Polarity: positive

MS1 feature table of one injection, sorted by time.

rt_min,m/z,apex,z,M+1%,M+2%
6.45,645.277,4.1e3,-,-,-
6.46,322.632,2.2e4,2,34,-
6.46,623.297,1.5e4,1,27,-
6.46,544.757,1.1e4,-,-,-
6.46,331.125,5.1e3,1,34,-
6.46,331.622,4.8e3,-,-,-
6.46,368.353,3.5e3,-,-,-
6.46,628.289,3.4e3,-,-,-
6.46,321.209,3.2e3,-,-,-
6.46,590.328,9.0e3,1,41,22
6.46,552.318,7.8e3,2,60,-
6.46,240.102,5.7e3,-,-,-
6.46,757.921,4.5e3,2,78,-
6.46,497.747,4.1e3,-,-,-
6.46,387.196,3.2e3,-,-,-
6.46,583.812,3.0e3,2,60,-
6.47,273.166,1.8e4,2,56,-
6.47,289.658,1.7e4,2,35,-
6.47,955.547,1.6e4,1,43,12
6.47,524.157,1.5e4,-,-,-
6.47,533.843,1.0e4,2,33,-
6.47,528.363,1.0e4,1,22,-
6.47,801.998,9.9e3,2,92,-
6.47,533.344,8.9e3,-,-,-
6.47,282.652,7.7e3,-,-,-
6.47,373.872,7.1e3,3,59,-
6.47,526.887,6.3e3,-,-,-
6.47,290.640,5.9e3,2,34,-
6.47,271.650,5.9e3,-,-,-
6.47,280.959,5.0e3,-,-,-
6.47,805.001,4.9e3,2,97,-
6.47,836.505,3.6e3,2,100,-
6.47,288.638,3.4e3,-,-,-
6.47,917.599,3.2e3,-,-,-
6.47,778.942,3.1e3,2,74,-
6.47,304.628,2.8e3,-,-,-
6.47,551.315,2.7e3,2,45,-
6.47,426.567,2.1e4,-,-,-
6.47,625.452,1.5e4,1,30,-
6.47,717.944,1.5e4,2,76,-
6.47,184.073,1.4e4,-,-,-
6.47,518.774,1.0e4,-,-,-
6.47,508.285,9.7e3,2,43,-
6.47,492.308,8.0e3,2,41,-
6.47,477.779,7.9e3,-,-,-
6.47,770.960,7.5e3,2,90,-
6.47,728.931,5.4e3,2,93,-
6.47,981.608,5.1e3,1,65,34
6.47,550.315,5.0e3,2,44,-
6.47,282.167,5.0e3,-,-,-
6.47,759.973,4.9e3,2,85,-
6.47,998.087,4.4e3,-,-,-
6.47,501.296,3.8e3,2,42,-
6.47,372.345,3.4e3,-,-,-
6.47,506.788,3.3e3,-,-,-
6.47,810.444,3.3e3,2,68,-
6.47,499.530,3.1e3,-,-,-
6.47,525.752,2.9e3,-,-,-
6.47,159.947,2.9e3,-,-,-
6.47,259.140,2.7e3,-,-,-
6.48,420.286,2.1e4,1,22,-
6.48,417.236,1.8e4,1,20,-
6.48,474.230,1.7e4,-,-,-
6.48,736.914,1.1e4,2,74,-
6.48,510.285,1.1e4,2,55,-
6.48,364.261,1.1e4,1,21,-
6.48,439.939,1.0e4,-,-,-
6.48,476.748,8.7e3,-,-,-
6.48,251.149,8.5e3,-,-,-
6.48,494.218,8.5e3,1,38,48
6.48,247.630,8.2e3,2,24,-
6.48,875.589,7.3e3,1,45,-
6.48,451.212,6.4e3,-,-,-
6.48,395.256,5.6e3,-,-,-
6.48,507.287,5.5e3,-,-,-
6.48,449.782,5.2e3,-,-,-
6.48,509.282,4.6e3,2,46,-
6.48,870.490,4.6e3,1,49,-
6.48,468.255,4.4e3,2,80,-
6.48,897.555,4.2e3,-,-,-
6.48,460.500,3.9e3,-,-,-
6.48,694.885,3.9e3,2,73,-
6.48,956.062,3.3e3,-,-,-
6.48,230.638,8.5e3,2,43,-
6.48,506.274,8.3e3,-,-,-
6.48,510.784,5.4e3,2,55,-
6.48,415.194,3.6e3,-,-,-
6.48,345.169,3.2e3,2,38,-
6.48,487.745,3.1e3,-,-,-
6.49,260.658,1.3e4,2,24,-
6.49,257.601,8.9e3,-,-,-
6.49,480.566,1.7e4,-,-,-
6.49,539.240,7.2e3,1,23,-
6.49,261.157,3.5e3,-,-,-
6.49,645.268,3.2e3,-,-,-
6.50,544.232,3.9e3,-,-,-
6.50,564.297,5.7e3,1,30,-
6.50,268.656,3.4e3,-,-,-
6.50,301.625,3.3e3,-,-,-
6.51,198.941,1.2e4,-,-,-
6.51,231.910,6.6e3,-,-,-
6.51,151.035,6.4e3,-,-,-
6.51,280.097,6.0e3,-,-,-
6.52,548.370,7.8e3,1,34,-
6.52,327.290,4.8e3,-,-,-
6.52,594.352,1.7e4,1,26,-
6.52,468.307,1.5e4,1,20,-
6.52,305.664,1.1e4,2,31,-
6.52,494.317,5.8e3,-,-,-
6.52,400.304,4.2e3,1,28,-
6.52,806.563,3.0e3,-,-,-
6.53,300.991,8.2e3,-,-,-
6.53,445.335,4.1e3,-,-,-
6.53,627.538,3.2e3,-,-,-
6.53,363.317,5.4e3,-,-,-
6.54,533.387,9.2e3,1,19,-
6.54,281.662,5.2e3,-,-,-
6.54,361.234,1.8e4,-,-,-
6.54,406.273,1.3e4,1,19,-
6.54,625.390,6.4e3,-,-,-
6.54,82.015,3.2e3,-,-,-
6.54,165.045,2.9e3,-,-,-
6.55,274.656,1.4e4,-,-,-
6.55,399.176,8.6e3,-,-,-
6.55,490.285,3.6e3,-,-,-
6.55,637.265,2.8e3,-,-,-
6.55,508.301,4.1e3,-,-,-
6.55,355.068,3.8e3,1,37,-
6.55,217.107,3.3e3,-,-,-
6.55,367.285,2.9e3,-,-,-
6.56,411.094,2.0e4,1,32,18
6.56,301.140,5.6e3,-,-,-
6.56,371.099,4.6e3,1,35,25
6.56,225.911,4.9e3,-,-,-
6.56,239.966,4.5e3,-,-,-
6.56,435.286,3.7e3,-,-,-
6.57,167.011,8.1e3,-,-,-
6.57,184.002,6.6e3,-,-,-
6.57,255.945,6.1e3,-,-,-
6.57,232.927,3.4e3,-,-,-
6.57,229.142,3.0e3,-,-,-
6.57,126.989,2.9e3,-,-,-
6.57,143.996,9.4e3,-,-,-
6.57,275.155,4.2e3,-,-,-
6.57,594.302,2.8e3,-,-,-
6.58,272.933,4.2e3,-,-,-
6.58,217.104,4.0e3,-,-,-
6.58,142.976,1.6e4,-,-,-
6.58,342.335,1.5e4,-,-,-
6.58,400.273,3.4e3,-,-,-
6.59,255.942,6.4e3,-,-,-
6.59,337.103,2.8e3,-,-,-
6.59,512.307,3.1e3,-,-,-
6.60,225.908,4.8e3,-,-,-
6.61,625.395,5.0e3,-,-,-
6.61,125.081,4.1e3,-,-,-
6.61,326.378,3.2e3,-,-,-
6.61,669.418,3.6e3,-,-,-
6.62,483.288,9.6e3,2,55,-
6.62,520.235,5.1e3,1,43,43
6.62,806.561,4.0e3,-,-,-
6.63,464.703,1.4e4,-,-,-
6.63,292.300,1.1e4,1,21,-
6.63,243.644,1.0e4,2,38,-
6.63,273.663,9.7e3,-,-,-
6.63,482.234,9.7e3,-,-,-
6.63,443.244,7.6e3,-,-,-
6.63,565.254,5.6e3,-,-,-
6.63,726.558,3.5e3,1,32,-
6.63,414.356,2.0e4,1,25,-
6.63,530.359,9.4e3,1,22,-
6.63,443.250,7.7e3,-,-,-
6.63,270.605,7.0e3,2,30,-
6.63,441.208,5.1e3,1,21,-
6.63,310.311,4.1e3,-,-,-
6.63,440.406,3.5e3,-,-,-
6.63,446.298,3.1e3,-,-,-
6.64,324.327,9.4e3,-,-,-
6.64,528.342,5.8e3,-,-,-
6.64,780.522,5.8e3,-,-,-
6.64,525.310,3.6e3,-,-,-
6.64,804.548,2.8e3,1,45,-
6.64,335.639,2.8e3,2,37,-
6.64,632.326,4.9e3,1,33,-
6.64,854.578,3.5e3,1,47,-
6.64,285.674,3.2e3,2,42,-
6.64,485.278,2.9e3,-,-,-
6.64,273.163,2.7e3,-,-,-
6.65,450.294,1.4e4,1,24,-
6.65,490.290,1.2e4,1,25,-
6.65,504.260,3.0e3,-,-,-
6.65,253.633,1.4e4,-,-,-
6.65,490.286,1.2e4,1,24,-
6.65,463.212,5.9e3,-,-,-
6.66,810.560,6.5e3,-,-,-
6.66,736.479,6.2e3,1,41,-
6.66,736.486,7.6e3,1,34,-
6.67,309.279,7.8e3,-,-,-
6.67,343.285,4.5e3,2,42,-
6.67,533.341,1.3e4,-,-,-
6.67,316.631,6.8e3,2,33,-
6.67,473.262,3.9e3,-,-,-
6.67,261.127,3.0e3,-,-,-
6.68,510.585,2.0e4,-,-,-
6.68,594.306,1.4e4,1,26,-
6.68,766.530,9.3e3,1,43,19
6.68,283.661,8.8e3,-,-,-
6.68,275.668,4.3e3,2,31,-
6.68,611.296,4.0e3,-,-,-
6.68,492.345,3.8e3,-,-,-
6.68,229.142,3.2e3,-,-,-
6.69,506.325,2.0e4,-,-,-
6.69,692.455,6.0e3,-,-,-
6.69,150.101,4.2e3,-,-,-
6.70,172.111,3.4e3,-,-,-
6.70,394.351,3.3e3,1,29,-
6.70,350.325,2.1e4,1,19,-
6.70,349.295,1.7e4,-,-,-
6.70,722.504,1.3e4,1,38,-
6.70,151.096,1.0e4,-,-,-
6.70,343.226,8.6e3,1,22,-
6.70,225.911,6.0e3,-,-,-
6.70,389.220,5.6e3,-,-,-
6.70,128.019,5.1e3,-,-,-
6.70,345.196,4.8e3,1,22,-
6.71,252.136,7.9e3,-,-,-
6.72,360.361,6.7e3,1,27,-
6.72,678.477,1.6e4,1,32,8
6.72,245.635,1.2e4,-,-,-
6.72,474.294,1.1e4,-,-,-
6.72,490.259,5.1e3,1,37,-
6.73,228.229,2.0e4,-,-,-
6.73,648.431,6.0e3,1,30,-
6.73,443.251,3.6e3,-,-,-
6.73,683.433,3.0e3,1,43,-
6.74,639.406,4.0e3,1,34,-
6.74,506.358,9.9e3,-,-,-
6.74,246.135,3.7e3,-,-,-
6.75,634.451,1.9e4,1,31,7
6.75,261.127,2.8e3,-,-,-
6.75,426.358,6.6e3,-,-,-
6.75,780.550,3.0e3,-,-,-
6.76,590.425,1.8e4,1,30,5
6.76,110.008,9.4e3,-,-,-
6.76,272.933,4.2e3,-,-,-
6.77,604.405,5.0e3,1,32,-
6.77,185.114,4.8e3,-,-,-
6.77,595.380,4.1e3,-,-,-
6.77,229.139,3.5e3,-,-,-
6.77,494.320,8.4e3,-,-,-
6.77,231.907,2.9e3,-,-,-
6.78,125.085,5.1e3,-,-,-
6.78,217.101,4.8e3,-,-,-
6.78,546.398,1.4e4,-,-,-
6.78,551.354,4.4e3,1,35,-
6.79,255.942,6.0e3,-,-,-
6.79,400.271,4.8e3,-,-,-
6.79,134.117,3.9e3,-,-,-
6.79,677.340,6.3e3,1,38,-
6.79,512.309,3.4e3,-,-,-
6.79,762.600,3.3e3,-,-,-
6.80,536.371,1.6e4,-,-,-
6.80,560.381,4.2e3,1,34,-
6.80,538.347,3.1e3,-,-,-
6.80,264.640,2.9e3,-,-,-
6.81,502.373,8.5e3,1,22,-
6.81,437.195,3.2e3,-,-,-
6.81,173.133,2.9e3,-,-,-
6.81,450.282,5.0e3,-,-,-
6.81,239.966,4.7e3,-,-,-
6.81,458.345,4.1e3,1,29,-
6.81,337.104,3.5e3,1,22,-
6.81,151.035,3.5e3,-,-,-
6.81,669.414,3.5e3,-,-,-
6.81,226.157,2.9e3,-,-,-
6.82,523.234,8.1e3,1,23,-
6.82,262.120,6.2e3,2,27,-
6.82,463.303,6.1e3,-,-,-
6.83,313.273,1.1e4,1,21,-
6.83,507.267,8.3e3,1,25,-
6.83,533.387,7.4e3,-,-,-
6.83,115.963,6.7e3,-,-,-
6.83,419.274,5.7e3,-,-,-
6.83,217.104,4.7e3,-,-,-
6.83,413.270,3.8e3,-,-,-
6.83,82.014,3.2e3,-,-,-
6.84,375.250,5.3e3,1,20,-
6.84,472.398,4.2e3,-,-,-
6.85,474.294,2.1e4,1,22,-
6.85,245.635,1.9e4,2,27,-
6.85,490.261,9.1e3,-,-,-
6.85,452.531,6.7e3,-,-,-
6.85,126.989,2.7e3,-,-,-
6.85,447.217,7.7e3,1,18,-
6.85,470.235,2.7e3,-,-,-
6.86,574.386,9.7e3,1,28,-
6.86,280.300,3.6e3,-,-,-
6.86,516.354,3.6e3,-,-,-
6.86,306.670,2.8e3,-,-,-
6.86,391.282,3.0e3,-,-,-
6.87,494.359,7.2e3,-,-,-
6.87,722.516,4.0e3,1,46,-
6.87,125.082,5.1e3,-,-,-
6.88,477.230,9.0e3,-,-,-
6.88,413.269,3.9e3,-,-,-
6.88,518.254,3.2e3,-,-,-
6.88,669.424,3.0e3,-,-,-
6.88,520.273,1.2e4,1,23,-
6.88,809.583,3.4e3,-,-,-
6.88,82.015,2.9e3,-,-,-
6.88,362.243,2.9e3,-,-,-
6.88,566.275,2.8e3,1,42,-
6.89,255.942,4.7e3,-,-,-
6.89,330.244,3.5e3,-,-,-
6.90,240.099,3.4e3,-,-,-
6.90,631.331,2.8e3,-,-,-
6.90,608.324,1.1e4,1,34,-
6.90,524.607,9.2e3,-,-,-
6.90,184.072,9.0e3,-,-,-
6.90,490.330,8.0e3,1,23,-
6.90,506.357,4.2e3,-,-,-
6.90,323.637,4.2e3,2,48,-
6.90,562.327,4.2e3,1,33,-
6.91,290.669,3.3e3,2,37,-
6.91,364.256,3.0e3,-,-,-
6.91,476.374,5.0e3,1,30,-
6.91,376.318,3.1e3,-,-,-
6.92,431.256,2.2e4,1,22,10
6.92,471.246,1.8e4,1,21,-
6.92,244.110,1.1e4,-,-,-
6.92,488.215,3.6e3,-,-,-
6.92,337.272,9.5e3,1,23,-
6.92,169.026,4.9e3,-,-,-
6.92,776.572,3.0e3,-,-,-
6.93,487.213,1.7e4,1,24,-
6.94,538.343,2.9e3,-,-,-
6.94,263.237,2.9e3,-,-,-
6.94,158.026,2.1e4,-,-,-
6.94,312.362,8.5e3,-,-,-
6.94,343.287,6.9e3,-,-,-
6.94,255.945,4.9e3,-,-,-
6.94,494.318,4.5e3,-,-,-
6.95,372.274,3.6e3,-,-,-
6.95,225.911,8.1e3,1,15,-
6.95,184.002,5.4e3,-,-,-
6.95,362.238,3.3e3,-,-,-
6.96,217.104,5.1e3,-,-,-
6.96,478.328,1.2e4,1,24,-
6.96,343.283,7.1e3,-,-,-
6.96,400.377,4.6e3,1,23,-
6.97,309.202,7.5e3,1,18,-
6.97,627.533,4.9e3,-,-,-
6.97,688.520,6.3e3,1,35,-
6.97,125.085,5.5e3,-,-,-
6.97,73.531,3.6e3,-,-,-
6.97,297.239,2.8e3,-,-,-
6.98,574.385,5.2e3,1,32,-
6.98,413.272,4.3e3,-,-,-
6.98,577.519,3.0e3,-,-,-
6.98,321.236,3.4e3,1,25,-
6.99,644.493,9.3e3,1,32,-
6.99,508.336,3.6e3,-,-,-
7.00,441.187,6.4e3,-,-,-
7.00,508.341,3.3e3,-,-,-
7.00,448.289,7.1e3,-,-,-
7.00,516.347,3.5e3,-,-,-
7.01,101.951,1.0e4,-,-,-
7.02,566.275,2.2e4,1,30,-
7.02,780.549,2.1e4,1,38,-
7.02,480.404,1.9e4,1,27,-
7.02,867.540,1.2e4,1,41,-
7.02,810.595,1.0e4,-,-,-
7.02,550.383,1.0e4,1,24,-
7.02,828.546,1.0e4,1,45,-
7.02,778.536,8.6e3,1,40,-
7.02,572.370,8.3e3,-,-,-
7.02,752.516,7.3e3,-,-,-
7.02,588.257,7.0e3,-,-,-
7.02,798.536,5.7e3,-,-,-
7.02,807.577,5.7e3,-,-,-
7.02,754.534,4.0e3,-,-,-
7.02,605.247,3.5e3,-,-,-
7.02,893.559,3.3e3,-,-,-
7.02,403.233,3.1e3,-,-,-
7.02,889.528,2.9e3,-,-,-
7.02,741.532,2.8e3,1,59,-
7.02,865.528,2.8e3,-,-,-
7.02,520.772,9.5e3,1,18,-
7.02,600.467,9.5e3,1,30,-
7.02,290.139,8.6e3,-,-,-
7.02,760.929,7.8e3,2,81,-
7.02,529.256,7.4e3,2,50,-
7.02,512.281,7.1e3,2,72,-
7.02,583.268,6.4e3,1,31,-
7.02,302.615,6.4e3,-,-,-
7.02,279.612,5.1e3,-,-,-
7.02,443.252,4.5e3,-,-,-
7.02,495.237,4.2e3,-,-,-
7.02,579.268,3.7e3,-,-,-
7.02,611.921,3.6e3,2,65,-
